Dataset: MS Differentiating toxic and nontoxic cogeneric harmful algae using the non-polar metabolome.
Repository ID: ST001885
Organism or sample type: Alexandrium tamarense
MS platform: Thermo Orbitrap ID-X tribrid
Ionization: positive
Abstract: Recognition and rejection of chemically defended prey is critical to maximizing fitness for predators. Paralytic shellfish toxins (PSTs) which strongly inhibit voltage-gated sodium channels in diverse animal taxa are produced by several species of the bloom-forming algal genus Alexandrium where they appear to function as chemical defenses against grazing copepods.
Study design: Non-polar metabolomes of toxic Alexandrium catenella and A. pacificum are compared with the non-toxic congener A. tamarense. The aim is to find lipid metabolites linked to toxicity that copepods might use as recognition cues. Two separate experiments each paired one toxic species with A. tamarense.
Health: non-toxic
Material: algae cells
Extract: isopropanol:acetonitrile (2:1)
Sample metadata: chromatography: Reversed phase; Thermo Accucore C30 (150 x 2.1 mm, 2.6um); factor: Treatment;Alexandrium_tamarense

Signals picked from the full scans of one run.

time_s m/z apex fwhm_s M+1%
452 871.679 8.3e6 4 57
452 866.723 2.0e8 3 62
452 893.742 2.2e7 4 18
452 936.802 2.0e7 4 68
452 950.817 1.2e7 4 65
452 878.723 7.0e6 4 59
453 916.739 2.2e8 4 67
453 986.817 1.3e7 4 72
453 1000.833 8.4e6 4 72
453 921.694 6.5e6 3 66
453 928.739 5.1e6 4 62
453 1424.391 1.5e7 3 125
455 817.711 1.1e7 2 45
455 790.692 2.2e8 4 54
455 860.770 2.9e7 4 53
455 874.786 1.7e7 4 58
455 924.801 1.0e7 4 76
455 795.647 8.0e6 5 48
456 840.708 2.1e8 3 55
456 814.692 4.7e7 4 56
456 910.786 1.9e7 3 66
456 845.663 7.0e6 4 58
456 884.770 5.7e6 3 50
458 842.723 9.5e7 7 55
458 912.802 1.2e7 6 64
458 926.817 7.0e6 6 68
458 920.770 4.7e6 4 -
459 892.739 2.0e8 4 64
459 942.755 1.0e8 4 68
459 962.817 1.8e7 4 71
459 976.833 1.0e7 4 72
459 897.694 8.1e6 4 53
459 1012.833 6.7e6 3 65
460 1070.817 7.5e6 3 75
460 478.389 4.3e6 18 31
462 816.708 1.4e8 4 54
462 1498.410 8.9e6 4 147
462 821.663 6.3e6 3 54
462 886.786 1.7e7 3 61
462 900.802 1.1e7 3 62
463 868.739 1.6e8 4 61
463 938.817 2.0e7 5 56
463 952.833 1.0e7 4 74
464 918.755 5.3e8 5 65
464 988.833 4.2e7 5 72
464 944.770 3.7e7 5 63
464 1002.848 2.3e7 6 75
464 923.710 9.1e6 7 76
464 1769.459 5.3e6 4 129
465 994.786 5.5e7 6 72
465 1819.475 1.0e7 4 130
465 1869.491 9.9e6 3 130
466 968.770 4.2e8 5 71
466 740.677 1.6e7 4 51
466 1038.848 3.0e7 4 71
466 1052.864 1.6e7 4 84
466 766.692 7.8e6 4 44
466 894.755 5.1e6 4 -
467 973.725 9.2e6 5 62
467 916.739 6.5e6 4 61
468 862.786 1.0e7 4 63
468 792.708 6.6e7 4 54
468 1572.429 7.8e6 4 137
468 876.802 6.1e6 4 62
468 478.389 4.9e6 7 -
469 843.727 1.1e7 4 -
469 797.663 4.7e6 4 59
470 1020.802 1.6e7 4 82
472 921.774 1.4e7 4 32
472 970.786 2.9e7 4 69
473 914.817 1.2e7 4 61
473 823.679 1.0e7 6 53
473 928.833 6.0e6 5 60
474 844.739 1.1e8 5 56
474 888.802 4.7e7 5 62
474 902.817 2.4e7 5 68
474 1619.413 1.5e7 3 108
474 1645.428 6.3e6 3 -
474 978.848 7.1e6 6 68
475 818.724 4.8e8 4 54
475 868.739 4.7e8 4 62
475 894.754 2.5e8 4 60
475 842.723 2.5e7 4 60
475 1669.429 1.9e7 3 121
475 964.833 1.6e7 5 59
475 1695.444 1.2e7 4 119
475 1719.444 8.7e6 3 118
475 1745.460 6.3e6 4 118
476 938.817 3.4e7 5 64
476 952.833 1.7e7 5 71
476 873.694 7.7e6 6 59
477 1647.448 1.2e7 4 118
477 1646.441 6.8e6 6 -
478 996.802 4.6e6 4 83
478 870.754 1.2e8 8 56
478 940.833 1.2e7 8 66
478 954.848 7.2e6 8 77
479 920.770 2.5e8 4 66
479 946.786 2.2e7 4 61
479 990.849 1.8e7 4 70
479 1004.864 1.2e7 4 68
480 925.725 1.0e7 5 70
482 875.710 5.1e6 8 68
483 896.770 9.1e6 3 -
483 849.694 6.7e6 4 64
483 844.739 1.2e8 4 59
483 914.818 1.3e7 4 64
483 928.833 8.7e6 4 63
483 972.802 4.4e6 4 71
484 1200.896 2.7e7 4 91
484 1150.880 9.7e6 4 79
484 894.755 2.1e7 4 68
485 1721.467 7.4e6 4 123
485 1720.467 4.2e6 4 -
485 864.802 1.7e7 4 64
485 878.817 1.1e7 4 60
485 996.802 4.9e6 4 72
486 794.723 1.5e8 4 54
486 768.708 8.6e7 4 52
486 838.786 1.2e7 3 55
486 799.679 8.4e6 4 49
486 852.802 6.8e6 3 67
486 822.755 5.0e6 3 46
486 773.663 4.5e6 3 57
487 922.786 4.7e6 4 72
488 1477.317 4.5e6 3 99
488 1451.301 4.3e6 3 101
489 820.739 1.3e8 5 56
489 770.706 1.0e8 6 54
489 1383.220 8.4e7 4 101
489 683.601 5.7e7 5 42
489 784.721 5.2e7 6 52
489 705.582 2.2e7 7 42
489 728.659 2.0e7 6 45
489 998.817 1.8e7 4 77
489 1503.333 1.2e7 4 108
489 890.817 9.3e6 5 53
489 756.690 7.1e6 5 47
489 904.833 5.6e6 6 64
489 727.638 5.0e6 4 44
490 700.628 6.8e8 5 47
490 1388.176 1.3e7 5 114
491 1048.833 3.3e7 5 73
494 1795.486 5.3e6 4 133
494 1100.864 7.2e6 4 81
494 954.791 6.9e6 4 68
495 872.770 1.1e8 5 61
495 942.848 1.1e7 5 68
495 1006.880 1.0e7 6 72
495 956.864 7.1e6 4 67
496 846.755 3.1e8 5 59
496 922.786 2.5e8 6 69
496 916.833 3.4e7 6 62
496 930.848 1.8e7 6 74
496 992.864 1.7e7 5 71
496 1751.507 1.0e7 4 117
496 851.710 6.7e6 8 65
496 927.741 4.8e6 8 62
497 1725.491 1.5e7 3 122
497 1801.522 8.0e6 4 128
497 1675.475 7.4e6 4 104
498 896.770 3.9e8 6 63
498 1775.507 8.1e6 3 132
498 966.848 3.5e7 6 64
498 980.864 1.9e7 5 67
499 901.725 1.1e7 6 61
501 974.817 9.5e6 4 64
502 948.802 2.5e7 4 65
505 924.802 1.0e7 4 65
505 898.786 8.7e6 4 63
505 1000.833 7.4e6 4 70
506 872.770 1.1e7 5 60
508 854.760 5.3e6 4 55
509 822.755 3.1e8 5 56
509 892.833 3.1e7 5 65
509 906.848 1.9e7 5 68
509 827.710 1.4e7 6 58
509 1627.476 1.3e7 4 114
509 850.786 5.5e6 4 77
509 1632.431 4.7e6 4 108
509 1601.460 6.1e6 3 100
510 796.739 5.8e7 4 55
510 866.817 6.7e6 6 56
510 880.833 4.2e6 5 60
512 874.786 6.6e7 4 62
512 944.864 5.0e6 5 73
514 848.770 1.5e8 4 59
514 918.848 1.4e7 5 70
514 853.725 1.1e7 6 61
514 932.864 1.1e7 5 58
517 1128.896 2.0e7 4 83
520 950.817 1.1e7 5 62
521 874.786 6.1e7 5 62
521 944.864 6.5e6 5 67
521 879.741 5.7e6 6 62
521 958.880 4.6e6 6 80
521 924.802 8.3e7 4 66
521 929.757 7.8e6 5 66
521 994.880 6.5e6 4 68
521 1008.895 4.2e6 5 78
525 1002.848 1.4e7 4 71
526 976.833 2.3e7 4 69
528 714.619 2.0e7 4 53
528 1411.204 7.9e6 4 104
532 946.880 4.9e6 6 63
532 876.801 5.6e7 4 58
533 1683.538 8.8e6 4 113
533 850.786 2.9e8 4 58
533 920.864 2.8e7 5 65
533 934.880 1.9e7 6 62
533 855.741 1.5e7 6 57
533 882.791 1.2e7 5 62
535 824.771 2.0e7 5 56
546 902.817 1.6e7 4 62
547 952.833 2.2e7 4 68
551 1148.979 4.5e6 5 82
554 756.666 6.3e6 4 58
557 948.896 5.7e6 4 66
557 883.772 5.5e6 4 61
558 878.817 5.3e7 4 62
559 852.802 7.9e6 4 51
561 904.833 7.2e6 4 63
565 1177.010 8.0e6 4 83
565 1126.994 4.7e6 4 83
566 930.849 1.3e7 4 68
566 980.864 9.6e6 4 65
567 810.791 7.7e6 3 51
570 906.849 2.0e7 4 65
570 1102.995 4.3e6 3 76
570 1076.979 6.6e6 3 75
571 880.833 4.4e6 4 60
573 391.284 6.3e6 150 30
575 1008.895 2.1e7 4 74
575 958.880 1.6e7 4 70
580 934.880 7.8e6 3 69
588 962.911 8.1e6 3 71
672 478.389 1.0e7 169 -
672 492.405 5.2e6 168 -
717 800.604 4.8e6 3 56
